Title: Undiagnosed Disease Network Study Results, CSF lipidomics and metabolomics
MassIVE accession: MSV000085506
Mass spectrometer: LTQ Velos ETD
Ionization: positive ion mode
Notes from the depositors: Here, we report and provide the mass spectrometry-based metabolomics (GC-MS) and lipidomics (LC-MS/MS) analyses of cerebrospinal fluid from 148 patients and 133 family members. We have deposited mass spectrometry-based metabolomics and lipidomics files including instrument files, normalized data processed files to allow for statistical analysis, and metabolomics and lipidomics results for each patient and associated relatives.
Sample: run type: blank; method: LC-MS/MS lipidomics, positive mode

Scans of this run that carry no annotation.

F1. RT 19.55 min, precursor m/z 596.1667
[147.065, 5]
[149.045, 14]
[221.084, 32]
[239.095, 9]
[266.999, 13]
[281.051, 21]
[285.009, 20]
[299.061, 13]
[355.069, 100]
[400.984, 16]
[415.036, 10]
[418.994, 5]

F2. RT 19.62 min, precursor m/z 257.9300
[126.938, 5]
[149.090, 6]
[154.938, 5]
[156.042, 6]
[183.053, 9]
[199.914, 7]
[212.971, 5]
[223.228, 8]
[226.037, 5]
[229.810, 7]
[239.281, 6]
[240.175, 33]
[241.188, 100]
[257.930, 11]

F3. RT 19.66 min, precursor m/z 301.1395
[163.148, 8]
[181.110, 12]
[187.189, 6]
[197.085, 8]
[223.260, 9]
[240.200, 100]
[240.904, 9]
[245.038, 20]
[255.310, 9]
[259.006, 7]
[266.015, 18]
[272.317, 7]
[283.261, 49]
[284.275, 16]

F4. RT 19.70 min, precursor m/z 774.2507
[149.045, 8]
[223.063, 15]
[225.042, 8]
[266.998, 17]
[281.051, 30]
[285.009, 27]
[299.061, 18]
[341.017, 33]
[355.069, 100]
[359.028, 22]
[371.101, 6]
[429.087, 10]

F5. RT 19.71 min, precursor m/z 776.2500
[149.045, 15]
[223.064, 22]
[266.998, 16]
[281.051, 37]
[283.048, 15]
[285.009, 32]
[299.060, 23]
[341.016, 32]
[343.015, 22]
[355.069, 100]
[356.070, 51]
[357.067, 86]
[359.027, 21]
[361.025, 18]

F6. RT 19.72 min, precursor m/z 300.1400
[114.086, 9]
[137.166, 13]
[168.143, 12]
[211.253, 15]
[212.258, 19]
[221.105, 9]
[225.007, 12]
[237.254, 13]
[240.029, 20]
[254.147, 16]
[263.106, 16]
[265.267, 30]
[273.248, 20]
[283.220, 100]

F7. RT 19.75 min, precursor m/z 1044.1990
[905.951, 11]
[908.556, 8]
[909.708, 9]
[912.713, 8]
[959.952, 17]
[984.797, 21]
[990.506, 8]
[993.976, 82]
[996.865, 10]
[1001.491, 12]
[1010.089, 100]
[1026.771, 40]
[1027.670, 27]
[1028.813, 8]

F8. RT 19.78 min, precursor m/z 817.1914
[475.049, 6]
[563.128, 5]
[608.996, 6]
[623.085, 20]
[697.070, 33]
[711.037, 100]
[726.563, 8]
[727.243, 32]
[785.094, 37]
[799.061, 34]
[801.060, 10]

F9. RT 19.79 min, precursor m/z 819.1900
[221.064, 8]
[536.998, 6]
[625.009, 20]
[699.019, 32]
[710.966, 11]
[712.108, 20]
[713.025, 100]
[727.045, 7]
[728.114, 10]
[729.092, 52]
[734.170, 6]
[787.102, 37]
[800.938, 45]
[803.066, 9]

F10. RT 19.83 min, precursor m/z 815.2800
[726.865, 16]
[727.753, 10]
[729.904, 24]
[753.692, 12]
[754.880, 10]
[755.584, 23]
[757.298, 14]
[769.572, 8]
[778.996, 8]
[779.807, 10]
[795.937, 6]
[796.588, 100]
[797.585, 100]
[799.394, 10]

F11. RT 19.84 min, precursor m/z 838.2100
[491.202, 10]
[627.100, 8]
[701.130, 16]
[728.373, 8]
[753.080, 16]
[761.574, 14]
[780.685, 12]
[789.219, 13]
[791.469, 34]
[796.497, 11]
[802.821, 18]
[804.810, 22]
[819.750, 18]
[821.013, 100]

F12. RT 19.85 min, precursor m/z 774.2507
[149.045, 7]
[221.085, 4]
[223.063, 13]
[225.043, 7]
[266.998, 15]
[281.051, 28]
[285.009, 26]
[299.061, 18]
[341.017, 33]
[355.069, 100]
[359.028, 23]
[429.088, 9]

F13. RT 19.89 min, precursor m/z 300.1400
[136.047, 9]
[163.018, 7]
[177.169, 9]
[205.207, 10]
[213.915, 14]
[226.063, 13]
[240.213, 21]
[241.974, 28]
[243.763, 8]
[246.207, 16]
[254.202, 33]
[264.000, 12]
[282.036, 23]
[283.114, 100]

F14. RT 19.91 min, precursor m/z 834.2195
[280.938, 45]
[282.021, 23]
[282.915, 21]
[354.948, 29]
[428.998, 38]
[431.005, 45]
[503.086, 48]
[504.065, 42]
[505.054, 100]
[742.513, 44]
[743.183, 86]
[785.041, 32]
[816.429, 27]
[817.189, 79]

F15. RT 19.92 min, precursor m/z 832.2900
[281.158, 27]
[299.093, 5]
[341.169, 5]
[355.070, 23]
[371.044, 14]
[429.018, 44]
[445.081, 12]
[503.054, 100]
[519.132, 6]
[740.169, 14]
[741.161, 61]
[743.937, 4]
[747.179, 5]
[815.749, 4]

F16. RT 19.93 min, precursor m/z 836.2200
[431.116, 23]
[504.311, 28]
[505.201, 37]
[506.179, 20]
[507.130, 30]
[699.117, 17]
[713.221, 21]
[729.223, 23]
[745.066, 74]
[787.180, 23]
[802.989, 22]
[817.748, 19]
[818.568, 45]
[819.210, 100]

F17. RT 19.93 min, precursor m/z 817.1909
[149.888, 40]
[149.891, 41]
[330.787, 54]
[382.191, 44]
[398.679, 59]
[409.666, 49]
[422.183, 50]
[433.287, 48]
[499.341, 44]
[596.209, 47]
[798.581, 100]

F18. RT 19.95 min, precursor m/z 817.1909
[622.938, 10]
[687.174, 10]
[697.091, 17]
[710.987, 37]
[727.064, 16]
[729.807, 9]
[731.866, 15]
[754.686, 10]
[756.595, 9]
[757.555, 18]
[785.185, 10]
[798.732, 68]
[799.589, 100]
[800.622, 25]

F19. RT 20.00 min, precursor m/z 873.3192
[737.004, 19]
[785.803, 18]
[788.167, 52]
[789.016, 14]
[799.400, 25]
[811.940, 26]
[812.775, 47]
[813.831, 73]
[814.731, 28]
[826.611, 16]
[827.708, 24]
[854.603, 67]
[855.727, 100]
[856.595, 33]

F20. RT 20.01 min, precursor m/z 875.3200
[489.167, 31]
[555.271, 29]
[729.347, 27]
[739.289, 40]
[745.522, 31]
[754.010, 27]
[787.689, 29]
[790.199, 100]
[790.913, 57]
[815.373, 72]
[816.939, 36]
[817.740, 39]
[856.838, 71]
[857.795, 74]

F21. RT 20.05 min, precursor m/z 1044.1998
[830.887, 25]
[905.031, 21]
[936.947, 36]
[954.173, 21]
[959.194, 37]
[983.734, 43]
[984.514, 24]
[986.786, 18]
[992.908, 30]
[1008.903, 100]
[1009.700, 25]
[1025.842, 79]
[1026.795, 58]
[1027.973, 24]

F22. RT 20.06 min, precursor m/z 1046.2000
[831.154, 26]
[913.782, 26]
[916.042, 29]
[938.973, 27]
[957.764, 27]
[961.186, 84]
[983.566, 30]
[985.717, 48]
[986.974, 37]
[995.000, 100]
[1010.457, 54]
[1011.301, 54]
[1027.720, 40]
[1028.612, 42]

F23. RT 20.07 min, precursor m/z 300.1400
[68.957, 6]
[114.091, 8]
[142.101, 12]
[160.999, 7]
[182.094, 8]
[212.037, 8]
[218.058, 8]
[240.249, 14]
[254.220, 25]
[258.220, 41]
[264.256, 25]
[281.321, 15]
[282.209, 22]
[283.174, 100]

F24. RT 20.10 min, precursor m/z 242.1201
[110.038, 8]
[152.127, 7]
[168.930, 20]
[178.139, 11]
[181.993, 62]
[183.175, 9]
[183.953, 11]
[196.168, 17]
[198.130, 11]
[199.998, 25]
[206.250, 8]
[207.100, 11]
[224.103, 100]
[225.175, 29]

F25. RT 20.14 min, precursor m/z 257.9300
[111.041, 7]
[114.073, 5]
[123.123, 6]
[137.095, 6]
[155.176, 6]
[163.207, 8]
[168.147, 10]
[171.193, 6]
[194.845, 7]
[200.907, 5]
[215.255, 9]
[216.098, 9]
[223.256, 6]
[241.149, 100]

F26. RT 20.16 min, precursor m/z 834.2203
[266.941, 23]
[355.064, 28]
[356.021, 14]
[356.968, 24]
[370.997, 50]
[429.088, 25]
[431.093, 13]
[445.120, 16]
[505.043, 20]
[635.357, 25]
[749.134, 38]
[774.607, 28]
[816.153, 50]
[817.349, 100]

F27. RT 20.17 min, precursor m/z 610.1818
[147.065, 5]
[149.045, 15]
[221.084, 32]
[239.095, 9]
[266.999, 11]
[281.051, 21]
[285.009, 20]
[299.061, 13]
[355.069, 100]
[400.984, 16]
[415.036, 11]
[418.994, 4]

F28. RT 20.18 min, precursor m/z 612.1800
[149.045, 22]
[221.084, 36]
[223.080, 15]
[266.998, 10]
[281.051, 17]
[283.048, 14]
[285.009, 17]
[287.006, 13]
[299.061, 12]
[355.069, 62]
[356.070, 44]
[357.067, 100]
[402.982, 18]
[417.034, 12]

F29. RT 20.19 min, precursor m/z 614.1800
[149.045, 20]
[221.084, 23]
[222.084, 13]
[223.081, 27]
[283.048, 19]
[287.006, 19]
[301.059, 12]
[355.069, 22]
[356.070, 30]
[357.067, 100]
[358.067, 50]
[359.065, 58]
[402.982, 12]
[404.980, 15]

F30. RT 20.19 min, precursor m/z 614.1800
[283.027, 6]
[355.065, 24]
[356.076, 37]
[357.043, 100]
[358.026, 54]
[359.023, 57]
[373.066, 6]
[581.052, 8]
[597.075, 5]
